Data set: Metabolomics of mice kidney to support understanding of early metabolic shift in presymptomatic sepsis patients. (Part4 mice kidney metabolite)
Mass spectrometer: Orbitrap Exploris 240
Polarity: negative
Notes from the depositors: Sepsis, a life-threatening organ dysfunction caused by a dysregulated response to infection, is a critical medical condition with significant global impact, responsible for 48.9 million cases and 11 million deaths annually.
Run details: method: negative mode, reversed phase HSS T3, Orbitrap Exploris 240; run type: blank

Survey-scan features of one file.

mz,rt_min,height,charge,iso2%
191.932,11.64,3.7e4,-,-
157.863,11.64,3.5e4,-,-
149.004,11.64,3.1e4,-,-
292.869,11.64,2.4e4,-,-
471.837,11.65,4.6e4,-,-
202.867,11.65,3.4e4,-,-
349.867,11.65,3.3e4,-,-
335.881,11.65,3.3e4,-,-
167.924,11.65,2.6e4,-,-
421.842,11.65,2.6e4,-,-
414.851,11.66,4.4e4,-,-
312.172,11.66,4.4e4,-,-
110.976,11.66,4.0e4,-,-
178.961,11.66,3.5e4,-,-
294.869,11.68,4.7e4,-,-
604.792,11.68,4.0e4,-,-
436.132,11.68,4.0e4,-,-
650.868,11.68,2.8e4,-,-
212.921,11.69,5.2e4,-,-
276.896,11.69,3.2e4,-,-
557.871,11.69,3.2e4,-,-
195.855,11.69,2.8e4,-,-
248.805,11.69,2.5e4,-,-
289.895,11.69,2.4e4,-,-
210.884,11.70,5.3e4,-,-
793.690,11.70,3.3e4,-,-
128.871,11.70,2.9e4,-,-
191.937,11.70,2.6e4,-,-
294.880,11.70,2.5e4,-,-
201.957,11.71,3.7e4,-,-
146.884,11.71,3.6e4,-,-
402.163,11.71,3.4e4,-,-
136.984,11.71,2.6e4,-,-
206.855,11.71,2.1e4,-,-
218.817,11.72,3.9e4,-,-
187.861,11.72,3.7e4,-,-
305.860,11.72,2.9e4,-,-
355.849,11.72,2.3e4,-,-
673.706,11.73,3.3e4,-,-
325.906,11.73,2.7e4,-,-
251.915,11.73,2.6e4,-,-
579.813,11.73,2.2e4,-,-
209.919,11.74,2.9e4,-,-
306.908,11.74,2.8e4,-,-
126.905,11.74,2.4e4,-,-
680.058,11.75,7.1e4,1,-
544.819,11.75,4.4e4,-,-
297.925,11.75,3.3e4,-,-
212.882,11.75,3.0e4,-,-
524.775,11.75,2.9e4,-,-
220.896,11.75,2.7e4,-,-
336.879,11.75,2.6e4,-,-
670.029,11.76,5.2e4,-,-
455.786,11.76,3.5e4,-,-
310.842,11.77,4.8e4,-,-
212.921,11.77,4.4e4,-,-
144.910,11.77,3.9e4,-,-
672.027,11.77,3.9e4,-,-
215.922,11.77,3.7e4,-,-
83.952,11.77,3.7e4,-,-
340.203,11.77,3.7e4,-,-
248.922,11.77,2.9e4,-,-
525.772,11.79,3.3e4,-,-
200.852,11.79,3.0e4,-,-
146.927,11.79,2.8e4,-,-
89.941,11.80,3.9e4,-,-
147.935,11.80,3.5e4,-,-
311.843,11.80,3.3e4,-,-
148.939,11.80,3.1e4,-,-
128.950,11.80,3.0e4,-,-
178.949,11.80,2.9e4,-,-
619.767,11.81,3.0e4,-,-
215.862,11.81,2.9e4,-,-
141.913,11.82,5.2e4,-,-
239.870,11.82,4.3e4,-,-
657.750,11.82,3.5e4,-,-
210.916,11.82,3.4e4,-,-
665.776,11.82,3.3e4,-,-
146.884,11.82,3.1e4,-,-
227.887,11.82,2.7e4,-,-
573.788,11.83,4.3e4,-,-
686.752,11.83,3.8e4,-,-
203.074,11.83,2.6e4,-,-
199.900,11.84,4.1e4,-,-
230.905,11.84,3.9e4,-,-
482.811,11.84,3.8e4,-,-
518.831,11.84,3.7e4,-,-
251.914,11.84,3.3e4,-,-
343.893,11.84,2.7e4,-,-
261.881,11.84,2.6e4,-,-
497.813,11.84,2.3e4,-,-
256.868,11.85,3.8e4,-,-
155.866,11.85,3.7e4,-,-
657.717,11.85,3.4e4,-,-
519.778,11.85,3.1e4,-,-
181.907,11.85,2.9e4,-,-
349.859,11.85,2.4e4,-,-
462.878,11.86,6.3e4,-,-
202.929,11.86,4.6e4,-,-
312.850,11.86,3.5e4,-,-
278.889,11.86,2.7e4,-,-
216.870,11.87,3.7e4,-,-
218.860,11.87,3.1e4,-,-
190.923,11.87,2.8e4,-,-
319.890,11.87,2.8e4,-,-
290.890,11.87,2.7e4,-,-
178.961,11.88,3.6e4,-,-
417.848,11.88,3.5e4,-,-
728.811,11.88,3.4e4,-,-
160.893,11.88,3.0e4,-,-
265.148,11.89,3.6e4,-,-
650.869,11.89,3.2e4,-,-
478.777,11.89,3.1e4,-,-
605.757,11.89,2.8e4,-,-
187.861,11.89,2.7e4,-,-
182.902,11.89,2.5e4,-,-
98.907,11.91,3.7e4,-,-
231.871,11.91,3.5e4,-,-
611.717,11.91,3.4e4,-,-
134.047,11.91,3.0e4,-,-
624.754,11.92,3.7e4,-,-
402.163,11.92,3.4e4,-,-
136.984,11.92,3.3e4,-,-
164.836,11.92,3.3e4,-,-
149.004,11.92,3.0e4,-,-
141.936,11.92,3.0e4,-,-
498.850,11.92,3.0e4,-,-
92.920,11.92,2.8e4,-,-
396.877,11.92,2.7e4,-,-
218.952,11.92,2.7e4,-,-
236.920,11.92,2.6e4,-,-
469.781,11.92,2.5e4,-,-
185.911,11.93,3.8e4,-,-
244.884,11.93,3.6e4,-,-
113.926,11.93,3.3e4,-,-
450.843,11.93,3.0e4,-,-
778.710,11.93,2.7e4,-,-
598.854,11.94,5.2e4,-,-
297.827,11.94,4.4e4,-,-
251.852,11.94,3.5e4,-,-
325.907,11.94,3.3e4,-,-
367.877,11.94,3.0e4,-,-
132.960,11.94,3.0e4,-,-
489.827,11.94,2.4e4,-,-
524.775,11.95,3.6e4,-,-
237.824,11.95,3.5e4,-,-
538.801,11.95,3.3e4,-,-
257.920,11.95,3.0e4,-,-
579.811,11.95,2.2e4,-,-
203.844,11.96,2.7e4,-,-
301.815,11.97,3.9e4,-,-
468.816,11.97,2.7e4,-,-
669.749,11.97,2.5e4,-,-
222.901,11.98,4.7e4,-,-
266.919,11.99,4.1e4,-,-
357.922,11.99,3.4e4,-,-
688.752,11.99,3.3e4,-,-
622.707,11.99,3.0e4,-,-
157.863,11.99,3.0e4,-,-
657.749,11.99,2.7e4,-,-
610.809,12.00,3.7e4,-,-
173.876,12.00,2.8e4,-,-
175.962,12.01,6.5e4,-,-
588.898,12.01,3.7e4,-,-
232.840,12.01,3.5e4,-,-
178.949,12.01,2.2e4,-,-
215.862,12.03,2.9e4,-,-
339.859,12.03,2.3e4,-,-
411.880,12.04,4.3e4,-,-
554.719,12.04,4.1e4,-,-
292.869,12.04,3.9e4,-,-
220.896,12.04,3.5e4,-,-
519.777,12.04,3.4e4,-,-
192.890,12.04,2.5e4,-,-
553.875,12.04,2.4e4,-,-
464.880,12.04,2.4e4,-,-
215.882,12.04,2.4e4,-,-
369.107,12.05,4.7e4,-,-
676.797,12.05,4.4e4,-,-
227.901,12.05,3.6e4,-,-
356.129,12.06,9.8e4,-,-
384.874,12.06,4.3e4,-,-
654.720,12.06,2.6e4,-,-
304.909,12.07,4.9e4,-,-
686.752,12.07,4.0e4,-,-
212.882,12.07,3.8e4,-,-
178.961,12.07,3.6e4,-,-
89.941,12.07,3.6e4,-,-
102.957,12.07,3.4e4,-,-
142.925,12.07,3.0e4,-,-
157.968,12.07,2.8e4,-,-
171.932,12.08,4.5e4,-,-
302.874,12.08,3.9e4,-,-
398.141,12.08,3.5e4,-,-
650.868,12.08,3.4e4,-,-
155.907,12.08,2.5e4,-,-
322.889,12.09,4.2e4,-,-
201.957,12.09,3.5e4,-,-
195.855,12.09,3.4e4,-,-
215.846,12.09,3.1e4,-,-
181.862,12.09,3.0e4,-,-
330.899,12.10,4.3e4,-,-
202.867,12.10,4.1e4,-,-
149.004,12.10,3.6e4,-,-
303.812,12.10,3.3e4,-,-
187.097,12.10,2.9e4,-,-
254.891,12.10,2.7e4,-,-
96.960,12.10,2.3e4,-,-
500.784,12.11,4.8e4,-,-
136.863,12.11,4.4e4,-,-
622.761,12.11,4.2e4,-,-
290.890,12.11,3.9e4,-,-
335.881,12.11,2.6e4,-,-
349.867,12.11,2.6e4,-,-
673.705,12.11,2.5e4,-,-
307.893,12.13,3.9e4,-,-
524.775,12.13,3.1e4,-,-
455.786,12.13,3.0e4,-,-
270.971,12.13,2.6e4,-,-
605.758,12.13,2.4e4,-,-
728.811,12.14,3.7e4,-,-
357.922,12.14,3.7e4,-,-
212.920,12.15,4.8e4,-,-
554.719,12.15,4.5e4,-,-
583.811,12.15,3.2e4,-,-
210.916,12.16,3.3e4,-,-
679.705,12.16,2.6e4,-,-
302.874,12.17,3.8e4,-,-
209.919,12.17,3.6e4,-,-
369.877,12.17,3.5e4,-,-
624.706,12.17,3.0e4,-,-
573.789,12.18,3.7e4,-,-
596.011,12.18,3.3e4,-,-
340.203,12.18,2.8e4,-,-
136.906,12.18,2.8e4,-,-
606.039,12.19,3.4e4,-,-
128.871,12.19,2.5e4,-,-
594.838,12.20,3.9e4,-,-
92.920,12.20,3.0e4,-,-
187.889,12.20,2.7e4,-,-
325.833,12.20,2.3e4,-,-
489.827,12.21,3.6e4,-,-
402.164,12.21,3.3e4,-,-
306.925,12.21,3.2e4,-,-
710.724,12.21,2.6e4,-,-
654.720,12.22,3.6e4,-,-
426.829,12.22,3.3e4,-,-
418.846,12.23,3.8e4,-,-
257.920,12.23,3.5e4,-,-
202.867,12.23,3.2e4,-,-
526.810,12.23,3.1e4,-,-
186.934,12.23,3.0e4,-,-
390.873,12.25,5.6e4,-,-
292.883,12.25,4.1e4,-,-
657.749,12.25,3.6e4,-,-
334.907,12.25,3.5e4,-,-
297.925,12.25,3.4e4,-,-
212.921,12.26,4.6e4,-,-
686.752,12.26,4.0e4,-,-
75.009,12.26,3.1e4,-,-
512.829,12.26,2.9e4,-,-
417.848,12.26,2.7e4,-,-
142.925,12.26,2.4e4,-,-
167.924,12.26,2.3e4,-,-
312.851,12.26,2.1e4,-,-
164.897,12.27,4.4e4,-,-
254.891,12.27,3.9e4,-,-
201.957,12.27,3.7e4,-,-
307.893,12.27,3.5e4,-,-
215.922,12.27,3.3e4,-,-
262.858,12.27,2.7e4,-,-
175.925,12.27,2.6e4,-,-
618.791,12.27,2.5e4,-,-
130.940,12.28,3.7e4,-,-
306.908,12.28,3.2e4,-,-
200.852,12.28,2.7e4,-,-
157.968,12.28,2.6e4,-,-
230.905,12.28,2.4e4,-,-
159.947,12.29,3.8e4,-,-
248.805,12.29,2.7e4,-,-
181.862,12.29,2.6e4,-,-
462.878,12.30,4.6e4,-,-
322.888,12.30,4.3e4,-,-
319.890,12.30,3.4e4,-,-
519.778,12.30,2.9e4,-,-
191.932,12.30,2.5e4,-,-
172.909,12.31,3.8e4,-,-
231.871,12.31,3.5e4,-,-
334.907,12.31,3.4e4,-,-
220.896,12.31,3.2e4,-,-
236.920,12.31,2.5e4,-,-
160.893,12.32,3.3e4,-,-
325.833,12.32,3.1e4,-,-
679.705,12.32,3.1e4,-,-
304.908,12.33,5.6e4,-,-
398.140,12.33,3.8e4,-,-
83.952,12.33,3.4e4,-,-
251.915,12.33,3.0e4,-,-
437.814,12.33,2.7e4,-,-
186.114,12.33,2.6e4,-,-
605.757,12.34,3.2e4,-,-
203.074,12.34,3.1e4,-,-
141.936,12.34,3.0e4,-,-
257.920,12.34,2.7e4,-,-
463.890,12.34,2.5e4,-,-
203.845,12.34,2.2e4,-,-
274.960,12.36,3.5e4,-,-
216.870,12.36,3.3e4,-,-
518.831,12.36,3.1e4,-,-
280.869,12.36,3.1e4,-,-
301.815,12.36,3.0e4,-,-
278.890,12.36,2.5e4,-,-
210.884,12.37,4.5e4,-,-
480.811,12.37,3.2e4,-,-
650.868,12.37,3.2e4,-,-
672.780,12.37,2.7e4,-,-
494.816,12.37,2.6e4,-,-
793.690,12.38,4.1e4,-,-
130.984,12.38,3.7e4,-,-
186.934,12.38,3.3e4,-,-
311.843,12.38,3.2e4,-,-
136.906,12.38,3.1e4,-,-
489.827,12.39,3.8e4,-,-
292.883,12.39,3.7e4,-,-
466.795,12.39,2.3e4,-,-
464.163,12.40,3.0e4,-,-
75.009,12.40,2.9e4,-,-
184.909,12.40,2.6e4,-,-
134.047,12.41,3.5e4,-,-
654.806,12.41,3.2e4,-,-
402.163,12.41,3.0e4,-,-
525.771,12.42,3.2e4,-,-
208.922,12.42,2.3e4,-,-
271.893,12.43,3.9e4,-,-
468.816,12.43,3.5e4,-,-
622.707,12.43,3.3e4,-,-
228.897,12.43,3.0e4,-,-
486.787,12.44,4.9e4,-,-
330.899,12.44,3.8e4,-,-
312.850,12.44,3.3e4,-,-
464.880,12.44,3.3e4,-,-
230.905,12.44,3.0e4,-,-
178.961,12.44,2.8e4,-,-
462.877,12.45,6.1e4,-,-
556.764,12.45,5.4e4,-,-
220.814,12.45,4.4e4,-,-
187.098,12.45,3.8e4,-,-
121.913,12.45,3.4e4,-,-
325.907,12.45,2.9e4,-,-
340.203,12.45,2.4e4,-,-
455.786,12.46,3.2e4,-,-
478.776,12.46,2.9e4,-,-
519.779,12.46,2.8e4,-,-
220.896,12.46,2.5e4,-,-
89.941,12.48,4.0e4,-,-
256.867,12.48,4.0e4,-,-
611.717,12.48,3.3e4,-,-
164.836,12.48,3.1e4,-,-
355.849,12.48,2.7e4,-,-
173.963,12.48,2.6e4,-,-
205.014,12.48,2.4e4,-,-
149.004,12.49,3.0e4,-,-
263.866,12.50,4.8e4,-,-
463.890,12.50,3.9e4,-,-
530.805,12.50,3.6e4,-,-
83.952,12.50,2.9e4,-,-
509.797,12.50,2.8e4,-,-
182.902,12.50,2.6e4,-,-
624.755,12.50,2.5e4,-,-
219.845,12.51,3.4e4,-,-
778.713,12.51,3.0e4,-,-
319.889,12.51,2.5e4,-,-
610.809,12.52,3.5e4,-,-
588.898,12.52,2.5e4,-,-
199.899,12.53,4.2e4,-,-
369.877,12.53,3.4e4,-,-
349.865,12.53,3.2e4,-,-
518.831,12.53,3.0e4,-,-
297.925,12.53,3.0e4,-,-
421.842,12.53,2.2e4,-,-
191.946,12.54,3.5e4,-,-
203.074,12.54,3.4e4,-,-
383.189,12.54,3.4e4,-,-
205.014,12.54,3.0e4,-,-
688.753,12.55,3.5e4,-,-
544.817,12.56,3.9e4,-,-
261.881,12.56,3.3e4,-,-
306.908,12.56,3.2e4,-,-
175.910,12.57,4.3e4,-,-
98.907,12.57,4.1e4,-,-
181.862,12.57,3.5e4,-,-
251.914,12.57,3.1e4,-,-
670.779,12.58,5.9e4,-,-
436.132,12.58,3.7e4,-,-
679.704,12.58,3.3e4,-,-
164.836,12.58,3.0e4,-,-
478.778,12.60,2.7e4,-,-
271.893,12.60,2.7e4,-,-
325.833,12.60,2.4e4,-,-
313.837,12.61,5.7e4,-,-
